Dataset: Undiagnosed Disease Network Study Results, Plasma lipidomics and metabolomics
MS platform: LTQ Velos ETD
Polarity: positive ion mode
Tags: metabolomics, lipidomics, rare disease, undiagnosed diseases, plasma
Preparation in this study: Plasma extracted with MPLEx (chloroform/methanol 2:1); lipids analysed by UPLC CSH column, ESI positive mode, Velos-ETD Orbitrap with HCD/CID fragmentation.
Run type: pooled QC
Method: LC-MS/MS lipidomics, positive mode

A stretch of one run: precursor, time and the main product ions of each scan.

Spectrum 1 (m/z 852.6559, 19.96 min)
184.0884	59
464.1653	43
466.4962	59
548.2493	32
551.5217	26
553.6734	22
570.5907	32
625.8586	29
639.7936	32
669.5800	110
749.4916	27
750.4225	32
751.9843	33
758.6617	22
793.4697	855
794.6692	999
795.8303	32
797.6260	28
806.5685	20
812.5283	25
814.3629	61
817.0176	66
817.8040	26
824.0351	37
832.6177	37
833.7106	43
834.8234	28
835.4600	62

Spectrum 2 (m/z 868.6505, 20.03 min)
309.3100	19
464.3399	16
808.5100	18
809.6950	62
810.5966	999
851.6258	16

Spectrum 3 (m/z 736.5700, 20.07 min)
124.9996	28
184.0731	999
185.0766	247
186.0773	104

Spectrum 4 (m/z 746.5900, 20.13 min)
184.0041	999
185.0292	239
186.0165	78
386.2297	26
463.1619	13
481.1929	21
605.5336	94
623.5425	41
703.4217	502
704.0434	14

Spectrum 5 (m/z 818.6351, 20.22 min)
184.0676	225
458.3712	16
478.3759	11
578.4335	15
676.6295	12
677.7186	31
758.6074	40
759.6254	238
760.6307	999
761.6476	18

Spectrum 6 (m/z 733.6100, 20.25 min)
124.9990	16
184.0727	999
185.0764	268
186.0772	101

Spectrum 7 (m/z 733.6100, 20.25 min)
184.0706	999
185.0707	271
186.0951	109
715.6437	167

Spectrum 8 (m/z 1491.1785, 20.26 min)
713.7051	23
731.6501	561
745.6552	31
760.6241	794
761.2383	17
774.6282	95
863.8341	18
884.7031	18
914.8428	18
943.6862	999
1432.2228	12

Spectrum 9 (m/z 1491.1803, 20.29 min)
713.5925	13
714.6135	25
715.5607	10
731.5865	340
732.6047	632
733.5988	256
745.6633	18
746.6780	38
747.5509	19
760.5579	477
761.5674	715
762.5679	409
774.5996	55
775.5706	100
776.6699	47
863.6401	12
864.7010	25
915.6610	23
916.7188	15
943.5573	353
944.6345	999
945.6390	680
946.4764	11
1434.1492	20
1475.2256	13

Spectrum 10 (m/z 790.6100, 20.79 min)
124.9994	43
127.0044	12
184.0729	999
185.0765	437
186.0773	421
187.0809	93

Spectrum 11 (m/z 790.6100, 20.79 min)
184.0384	999
185.0415	390
186.0288	377
187.0295	72
188.1019	12
526.3290	12
527.3731	17

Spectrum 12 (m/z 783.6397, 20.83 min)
184.0148	999
185.0201	61
628.1233	16
706.6392	19
724.6420	115
764.2424	30
765.7828	188

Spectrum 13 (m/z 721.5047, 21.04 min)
124.9994	23
146.9817	13
184.0729	999
185.0765	314
186.0773	228
187.0809	32
280.2986	41
281.3063	16

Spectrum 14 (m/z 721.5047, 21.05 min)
184.0285	999
185.0258	285
185.9951	130
187.1416	14
283.3156	13
478.2767	12
479.2770	28
480.3709	41
481.4459	26
575.4636	16
596.7816	15
597.4503	64

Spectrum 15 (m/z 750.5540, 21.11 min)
95.0852	10
124.9992	28
146.9814	107
184.0729	999
185.0766	209
186.0772	71
361.2730	51
387.2881	18
390.2755	33
587.5396	15
603.5330	31
604.5387	22
609.5090	10
625.5150	23
626.5193	38
707.4913	15

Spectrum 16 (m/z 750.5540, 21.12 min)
184.0374	999
185.1159	195
186.0969	43
359.4311	28
361.3728	137
364.2927	144
387.3770	58
390.3009	664
392.3245	98
466.2382	19
469.4581	12
479.1098	14
587.0964	33
603.5688	122
604.5846	37
607.0037	20
608.6368	32
609.6956	109
625.5583	925
626.5528	781
627.6332	38
691.6673	15
706.6284	76
707.6029	281
721.6013	27
729.2493	17
731.6732	12
732.6236	139

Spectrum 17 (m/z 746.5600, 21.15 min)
184.0222	999
185.0265	107
504.3593	12
505.3616	21
603.6113	72
604.5486	413
605.5212	512
727.5892	75
728.6381	43

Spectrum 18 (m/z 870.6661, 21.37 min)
146.9805	54
148.1262	53
158.0484	45
184.0729	999
307.2624	472
309.2782	582
345.1236	57
443.1927	58
493.2437	62
738.0676	61
782.6403	68
790.4584	54

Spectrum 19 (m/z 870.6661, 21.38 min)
307.2386	69
309.2723	122
490.3256	22
685.4727	11
810.5020	14
811.7621	168
812.6076	999
824.6853	18
834.5198	14
835.7012	13
852.8057	14
853.8569	32

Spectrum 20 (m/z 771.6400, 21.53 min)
184.0028	839
185.0202	29
364.3083	21
408.3743	12
502.3014	12
629.6740	125
630.5472	999
631.2045	17
711.5199	82
712.5269	31
753.6152	102

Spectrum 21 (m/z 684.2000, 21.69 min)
147.0654	133
149.0446	147
207.0320	133
209.0114	12
221.0840	381
223.0634	53
225.0425	132
239.0947	59
266.2839	44
266.9985	118
281.0508	189
285.0092	89
295.1031	24
299.0613	56
324.9852	19
326.9648	13
341.0171	999
355.0695	506
359.0280	339
400.9839	136
415.0369	23
418.9944	22
429.0879	302
475.0027	56
489.0554	20

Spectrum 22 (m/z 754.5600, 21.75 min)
295.2346	18
361.2177	160
362.2550	227
363.2486	154
392.2993	654
393.2759	999
394.2618	525
394.9061	15
613.6115	31
735.5823	60
736.5599	368

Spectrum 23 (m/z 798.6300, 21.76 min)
183.9809	999
184.9876	113
185.9955	14
738.5510	15
779.6463	12
780.6113	11

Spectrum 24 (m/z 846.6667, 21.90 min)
184.0972	133
283.2857	17
309.3715	11
684.7759	19
704.3745	11
786.7845	31
787.6947	175
788.6760	999
816.4230	15

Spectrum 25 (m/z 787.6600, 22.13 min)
184.0072	999
185.0199	230
186.1560	88
768.7189	46
769.6982	185

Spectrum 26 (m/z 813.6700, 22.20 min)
184.0253	999
185.1015	202
186.1102	55
753.6763	20
754.6358	12
794.7813	125
795.8024	199

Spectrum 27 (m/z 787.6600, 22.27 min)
184.0628	999
185.0371	211
186.0315	94
663.6177	11
768.7043	45
769.6944	178

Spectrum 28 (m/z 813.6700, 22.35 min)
184.0214	999
185.0468	235
186.1039	47
689.6081	14
752.5815	11
753.6211	58
754.5667	26
794.7465	87
795.6432	164
796.5347	13

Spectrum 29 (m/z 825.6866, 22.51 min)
184.0320	999
185.0280	77
198.0327	30
510.4519	11
641.7009	16
642.6263	30
765.6331	110
766.5960	197
795.4291	24
796.3113	30
807.7233	115
825.6819	27

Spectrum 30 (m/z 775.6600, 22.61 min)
184.0597	999
185.0532	211
186.0368	49
650.7129	23
651.7021	15
756.7647	138
757.7089	86

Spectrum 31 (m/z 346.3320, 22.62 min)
79.1090	34
81.0912	80
93.0555	55
95.1024	94
96.1126	49
98.1062	48
99.1256	70
107.0661	48
109.0611	65
112.1000	42
115.1338	32
121.0792	194
122.1529	47
123.1463	48
135.1671	225
139.1017	58
149.0996	140
150.1448	43
158.1468	56
163.2132	70
253.1745	96
254.2757	597
271.3242	127
272.2907	999
272.9346	33
290.2923	35
328.3622	77
346.3302	668

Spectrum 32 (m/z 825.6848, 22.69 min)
184.0361	999
184.9914	23
642.5850	21
765.6305	69
766.5861	180
796.4004	14
807.6779	225

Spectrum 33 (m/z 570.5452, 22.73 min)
121.1252	13
123.1196	25
125.1352	11
135.0816	51
136.1716	7
137.1302	20
149.1784	24
151.1916	23
163.2068	9
207.2288	17
225.2390	216
226.2599	8
253.3204	13
271.1750	55
272.2555	454
273.1810	7
299.2372	139
310.3130	9
327.2243	10
328.3159	89
371.2330	49
496.5535	41
514.6187	9
550.4567	8
551.5846	226
552.5826	121
553.5676	48
570.5468	999

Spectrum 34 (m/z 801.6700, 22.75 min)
184.0399	999
185.0418	162
186.0439	29
198.0743	29
782.7288	181
783.7472	101

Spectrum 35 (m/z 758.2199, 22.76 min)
124.9993	16
147.0654	292
149.0446	350
167.0542	20
184.0730	664
207.0320	114
209.0114	16
221.0841	399
223.0645	30
225.0426	129
239.0946	51
266.9985	69
281.0508	999
285.0092	59
299.0614	325
324.9858	20
326.9658	121
341.0172	675
344.9766	71
355.0696	331
359.0280	242
400.9840	51
415.0364	435
429.0882	132
460.9521	25
475.0025	52
503.1054	26
598.5902	31

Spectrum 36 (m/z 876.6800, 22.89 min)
184.0039	999
184.9516	37
309.2449	33
310.2598	32
311.2905	42
312.3123	24
526.3293	23
527.3666	24
564.5220	15
577.6169	18
589.5285	12
590.5216	24
603.5602	15
692.5478	11
693.6018	24
815.4920	28
816.6100	193
817.7042	77
818.7234	13
859.6954	15
876.6794	134

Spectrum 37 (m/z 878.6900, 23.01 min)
184.0209	999
185.0107	242
186.1144	63
590.4756	28
591.4813	30
592.4227	24
694.6630	16
695.6188	33
818.7032	28
819.6621	68
835.4582	13
860.2415	20

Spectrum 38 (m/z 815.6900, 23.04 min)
183.9936	999
185.0214	240
186.0190	70
796.7303	95
797.7438	226

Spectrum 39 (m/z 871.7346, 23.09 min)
205.1626	13
307.2941	73
308.3170	25
309.2627	65
310.2535	33
632.6560	26
633.4763	84
686.5903	16
687.7838	43
688.6309	999
689.6328	155
702.5897	11
780.0889	21
811.6655	70
812.5703	409
813.6362	494
819.8484	14
822.5649	10
825.8880	30
826.6196	23
835.7219	78
842.0315	15
852.6580	32
853.7101	98
854.8292	45

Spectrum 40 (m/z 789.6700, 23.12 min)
184.0262	999
184.9746	177
186.0471	31
770.7165	176
771.6649	84

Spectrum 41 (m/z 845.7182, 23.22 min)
184.1444	220
465.4129	118
517.3843	53
530.1511	283
530.7643	135
532.1929	103
607.3694	238
630.7324	264
631.6907	70
635.3969	134
660.7045	63
662.5964	307
674.5140	64
683.7888	71
724.0522	77
753.8888	175
786.6765	110
787.5811	140
807.1558	141
809.9255	57
810.7711	79
815.5636	195
816.3801	474
817.2766	149
827.6887	396
828.6271	51
836.3989	999
837.2605	187

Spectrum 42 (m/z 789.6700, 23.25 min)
184.0461	999
185.0633	218
186.0975	65
769.8337	11
770.7277	90
771.7308	144
789.6689	11

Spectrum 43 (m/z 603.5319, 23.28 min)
135.0603	52
137.1265	11
139.1737	10
149.1175	50
151.1287	25
153.0961	10
163.1190	25
165.1460	20
177.2253	17
179.1339	8
191.1451	12
195.2415	7
205.1759	8
209.2164	8
237.2111	7
247.2230	155
265.2397	636
303.2532	14
321.2694	124
323.2893	17
337.2520	10
339.2771	218
511.5507	20
529.4717	133
547.4623	35
584.5932	27
585.5444	31
603.5233	999

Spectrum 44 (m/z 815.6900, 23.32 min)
184.0306	999
185.0544	280
186.0594	91
797.0517	27
797.7158	284

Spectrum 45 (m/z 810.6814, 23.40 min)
124.9995	17
146.9815	202
184.0730	624
185.0767	25
262.2523	19
278.2841	21
586.5931	10
587.5920	31
604.6033	20
605.6064	23
626.5829	777
627.5865	999
750.5760	287
751.5797	450

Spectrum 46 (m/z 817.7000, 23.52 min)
184.0402	999
185.0556	265
186.0299	102
757.6920	12
758.6632	13
774.6178	19
798.8394	12
799.7828	138

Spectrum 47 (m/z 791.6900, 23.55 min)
184.0797	999
185.0301	192
186.0316	61
666.6544	531
667.6385	402
731.6278	18
772.6848	57
773.7027	78

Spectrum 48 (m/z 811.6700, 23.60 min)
146.9815	138
184.0729	182
606.6169	41
627.5857	39
628.5989	753
751.5780	44
752.5908	999
811.6655	194

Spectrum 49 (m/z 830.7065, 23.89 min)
184.0461	286
185.0431	75
186.0412	29
383.2555	10
470.3777	61
481.1582	15
650.7056	24
668.6712	999
689.6164	138
707.6266	54
771.6414	27
787.5704	776
811.8717	11
812.7452	59
813.6390	12

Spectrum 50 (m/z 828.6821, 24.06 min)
184.0223	999
185.0307	13
309.2271	35
566.4322	19
575.5816	17
576.5071	15
645.7393	15
744.7796	16
767.7354	28
768.6407	177
769.6062	88
798.4427	15
799.2655	36
810.6934	34
811.5623	14

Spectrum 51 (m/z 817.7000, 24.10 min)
184.0434	999
185.0484	261
186.0550	81
798.8145	45
799.7367	270
